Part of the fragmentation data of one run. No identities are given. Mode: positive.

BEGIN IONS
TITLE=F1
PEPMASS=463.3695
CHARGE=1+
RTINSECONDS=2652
99.131 13
100.133 14
141.131 43
149.067 17
155.186 18
156.141 100
157.077 60
167.085 13
289.312 22
290.269 44
291.193 27
303.255 21
304.180 59
305.202 69
307.177 51
308.229 86
309.259 52
322.247 33
323.263 32
427.446 13
445.391 63
446.285 39
END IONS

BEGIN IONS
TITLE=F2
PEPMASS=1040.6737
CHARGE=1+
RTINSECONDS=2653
373.179 35
445.307 47
506.149 47
591.678 30
671.221 19
673.261 14
688.653 14
735.110 42
739.924 63
758.521 21
774.565 86
775.362 31
779.952 88
791.717 27
822.229 23
836.548 21
847.171 29
852.622 32
857.448 17
902.702 34
962.590 25
1022.579 100
END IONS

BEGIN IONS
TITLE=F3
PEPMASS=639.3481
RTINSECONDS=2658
338.232 3
353.355 5
367.289 5
368.257 7
369.334 8
375.112 18
376.088 30
377.127 25
386.248 4
387.284 3
419.226 3
431.195 25
432.197 68
433.142 64
583.325 7
639.343 100
END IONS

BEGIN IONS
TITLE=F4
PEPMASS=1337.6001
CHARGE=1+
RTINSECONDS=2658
700.335 6
701.314 6
972.570 23
973.448 5
999.308 8
1084.872 5
1188.941 5
1250.729 9
1251.890 17
1252.873 100
1253.656 5
1269.852 6
1289.015 5
1303.464 4
END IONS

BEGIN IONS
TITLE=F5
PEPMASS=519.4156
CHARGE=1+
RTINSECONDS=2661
207.144 23
253.294 14
264.228 39
265.286 32
283.134 18
284.187 16
285.142 44
311.200 39
332.250 17
347.125 16
393.241 24
404.131 28
421.296 14
432.483 12
445.116 12
473.572 18
483.539 17
491.451 27
501.322 100
502.358 46
504.281 31
510.783 25
END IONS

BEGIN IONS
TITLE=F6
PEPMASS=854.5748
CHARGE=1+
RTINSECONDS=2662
184.063 7
291.232 5
488.385 6
540.272 7
648.413 8
650.015 6
665.594 10
669.626 40
677.384 5
701.322 8
712.447 4
731.595 6
749.568 7
767.580 100
768.388 5
794.662 9
795.767 17
796.669 5
812.530 5
836.688 27
837.618 25
END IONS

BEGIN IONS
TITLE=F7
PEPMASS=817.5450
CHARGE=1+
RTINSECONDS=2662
184.073 100
185.076 10
193.928 7
219.174 30
224.836 7
391.801 6
394.963 7
409.877 6
END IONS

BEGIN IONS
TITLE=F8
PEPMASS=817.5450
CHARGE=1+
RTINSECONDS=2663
184.050 35
198.962 10
283.111 11
358.811 12
436.088 12
462.384 13
483.388 11
488.214 12
553.331 13
573.230 10
618.761 14
632.520 35
688.445 50
699.654 13
711.473 17
716.393 13
742.812 10
757.612 12
758.670 10
774.488 32
788.475 19
799.620 100
END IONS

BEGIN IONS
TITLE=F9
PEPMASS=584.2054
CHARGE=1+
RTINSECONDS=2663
237.079 100
238.080 30
239.076 55
311.098 5
313.095 6
END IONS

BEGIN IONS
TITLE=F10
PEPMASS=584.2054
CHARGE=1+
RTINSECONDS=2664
237.051 17
238.079 7
239.065 11
373.105 5
534.422 12
535.182 100
END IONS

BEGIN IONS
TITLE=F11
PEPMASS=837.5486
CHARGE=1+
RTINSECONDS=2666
399.439 14
401.421 18
406.182 16
480.342 19
484.771 21
495.234 17
499.333 71
518.698 12
620.248 23
652.552 27
654.576 29
665.168 27
702.514 22
721.555 29
740.653 33
752.710 19
763.601 35
777.243 16
778.532 100
801.584 23
819.629 65
820.285 41
END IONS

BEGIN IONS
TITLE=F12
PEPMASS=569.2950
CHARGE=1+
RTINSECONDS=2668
401.106 19
457.169 100
513.232 15
END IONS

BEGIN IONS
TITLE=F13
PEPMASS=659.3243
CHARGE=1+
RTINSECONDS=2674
321.205 9
421.371 12
453.266 100
459.166 4
482.048 7
497.748 5
528.561 10
534.722 15
553.083 5
599.718 13
600.565 18
613.555 10
631.829 4
641.374 25
643.466 5
654.465 4
END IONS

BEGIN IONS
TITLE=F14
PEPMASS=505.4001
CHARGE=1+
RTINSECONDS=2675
221.124 52
238.112 64
239.094 16
243.084 29
265.105 41
281.182 49
291.197 46
334.193 43
400.292 22
413.278 34
416.463 24
421.393 22
443.375 23
444.846 14
446.127 56
447.324 33
454.531 16
463.169 17
470.194 22
487.467 100
488.302 85
496.945 88
END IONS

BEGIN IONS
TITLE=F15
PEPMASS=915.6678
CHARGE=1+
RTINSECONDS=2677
286.951 100
469.386 55
485.185 5
601.543 5
655.823 9
666.412 9
676.601 5
773.382 5
817.660 5
855.691 6
879.448 5
883.520 9
897.535 18
898.414 7
END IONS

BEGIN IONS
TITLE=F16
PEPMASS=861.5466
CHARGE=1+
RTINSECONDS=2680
282.974 100
284.112 37
285.030 16
505.209 5
577.343 5
578.597 15
579.637 29
599.625 12
600.635 12
601.619 29
619.641 8
699.526 11
774.577 5
843.495 5
END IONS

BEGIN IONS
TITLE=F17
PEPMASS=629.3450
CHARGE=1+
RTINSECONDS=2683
171.136 26
204.111 55
266.286 28
274.254 32
297.275 30
314.325 29
329.266 29
338.260 27
339.358 43
340.333 35
341.283 31
371.354 28
372.384 100
452.127 44
472.297 38
499.188 27
512.498 42
541.377 32
570.463 75
571.670 33
611.542 36
620.608 96
END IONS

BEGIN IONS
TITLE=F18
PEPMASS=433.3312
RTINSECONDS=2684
98.984 100
149.023 6
208.953 22
210.950 31
320.918 6
322.915 4
END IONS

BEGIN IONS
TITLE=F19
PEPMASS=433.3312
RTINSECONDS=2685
141.181 8
211.022 9
275.200 12
289.258 11
318.988 20
320.908 100
321.918 7
322.942 76
324.030 4
345.156 8
373.267 4
377.259 7
415.495 9
416.361 6
END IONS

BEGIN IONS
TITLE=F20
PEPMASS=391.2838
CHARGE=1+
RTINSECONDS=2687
133.110 6
149.053 73
166.112 9
167.069 9
199.189 5
208.214 11
209.198 5
250.971 11
261.134 17
264.976 20
279.280 100
303.175 6
309.107 10
314.968 8
330.867 14
335.302 17
345.002 7
347.417 6
355.441 25
361.116 8
373.286 55
375.380 11
END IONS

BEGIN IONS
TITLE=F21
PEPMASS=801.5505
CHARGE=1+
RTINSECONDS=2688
183.989 97
184.962 10
186.996 8
219.226 21
462.692 24
463.337 13
488.178 27
489.286 43
497.515 13
501.265 10
537.349 12
546.269 25
616.699 14
639.343 7
677.776 9
703.831 21
714.415 9
742.500 100
743.534 9
745.465 9
783.664 44
784.618 60
END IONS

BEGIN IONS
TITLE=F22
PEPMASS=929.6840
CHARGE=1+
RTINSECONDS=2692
287.021 6
335.261 5
469.451 89
483.396 100
484.170 5
589.546 7
631.771 8
649.355 8
659.884 6
767.634 13
826.629 6
842.578 7
844.645 8
845.817 7
855.635 5
869.866 9
870.626 7
871.622 13
881.880 12
885.299 8
898.368 5
911.769 31
END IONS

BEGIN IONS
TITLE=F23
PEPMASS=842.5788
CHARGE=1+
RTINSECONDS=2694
184.055 100
264.288 38
322.059 33
469.202 32
488.500 24
549.390 28
562.269 21
604.305 21
641.445 20
657.796 30
659.547 93
685.874 34
748.651 20
755.763 79
768.724 19
782.674 73
783.611 48
784.776 96
799.482 38
802.616 24
811.291 24
824.424 68
END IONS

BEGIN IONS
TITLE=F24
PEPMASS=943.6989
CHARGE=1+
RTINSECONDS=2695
213.203 5
483.395 100
605.215 6
631.234 6
679.290 9
683.605 20
684.495 7
687.498 8
705.188 8
781.610 9
839.531 5
870.800 4
875.233 5
881.669 8
883.517 15
885.592 13
888.224 10
900.900 5
925.748 11
926.696 12
END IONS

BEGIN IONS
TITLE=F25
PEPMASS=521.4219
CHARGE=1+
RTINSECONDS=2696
201.068 7
211.265 6
214.232 7
257.105 10
265.211 22
315.192 9
349.250 8
366.114 8
387.336 7
388.130 8
395.072 6
414.296 7
419.318 11
445.286 7
447.226 6
459.396 7
461.371 17
463.291 8
476.735 6
489.363 6
503.454 100
504.382 69
END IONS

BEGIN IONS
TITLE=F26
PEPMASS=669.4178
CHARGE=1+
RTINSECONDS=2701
557.222 8
613.355 100
614.345 5
626.845 6
638.688 9
652.279 5
653.176 5
END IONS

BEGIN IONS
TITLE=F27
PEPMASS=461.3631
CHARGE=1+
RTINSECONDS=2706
83.119 5
85.104 17
99.085 24
141.064 61
148.945 6
155.067 49
289.108 100
303.108 85
307.095 43
321.124 31
END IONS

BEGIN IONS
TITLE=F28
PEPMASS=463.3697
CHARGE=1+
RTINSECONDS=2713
86.046 14
99.126 23
100.072 12
141.096 85
142.125 44
155.197 38
156.153 48
157.179 24
289.088 37
290.115 85
291.122 100
303.307 26
304.145 62
305.248 89
307.269 12
308.226 20
309.201 23
322.194 17
323.212 21
351.263 34
445.436 50
446.288 31
END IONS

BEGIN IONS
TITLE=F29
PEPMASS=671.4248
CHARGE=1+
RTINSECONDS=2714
193.182 82
232.989 22
311.217 60
312.354 36
338.370 63
488.273 52
509.530 67
547.654 63
557.654 54
611.465 82
612.568 66
615.115 49
636.431 34
644.303 57
652.943 92
653.735 91
654.520 100
END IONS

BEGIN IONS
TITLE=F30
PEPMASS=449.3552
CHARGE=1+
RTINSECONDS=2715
100.094 4
142.141 28
143.135 12
148.980 6
150.062 5
151.187 5
239.156 6
289.217 28
290.243 47
291.249 100
295.252 6
307.254 6
308.267 8
337.050 9
379.344 6
393.219 72
394.052 4
408.022 11
413.380 8
432.462 8
433.336 8
END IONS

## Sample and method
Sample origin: Homo sapiens
Mass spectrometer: LTQ Orbitrap Velos
Sample: treatment: pandemic H1N1 influenza virus (Cal04); extract: MPLEx chloroform/methanol, organic phase (lipids); time: 48 h; method: lipidomics LC-MS/MS, positive mode, C18 column, LTQ Orbitrap Velos; material: cultured lung cells, lipid extract; strain: Calu-3
Dataset: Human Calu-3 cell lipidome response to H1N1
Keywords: omics, lipidomics, H7N9
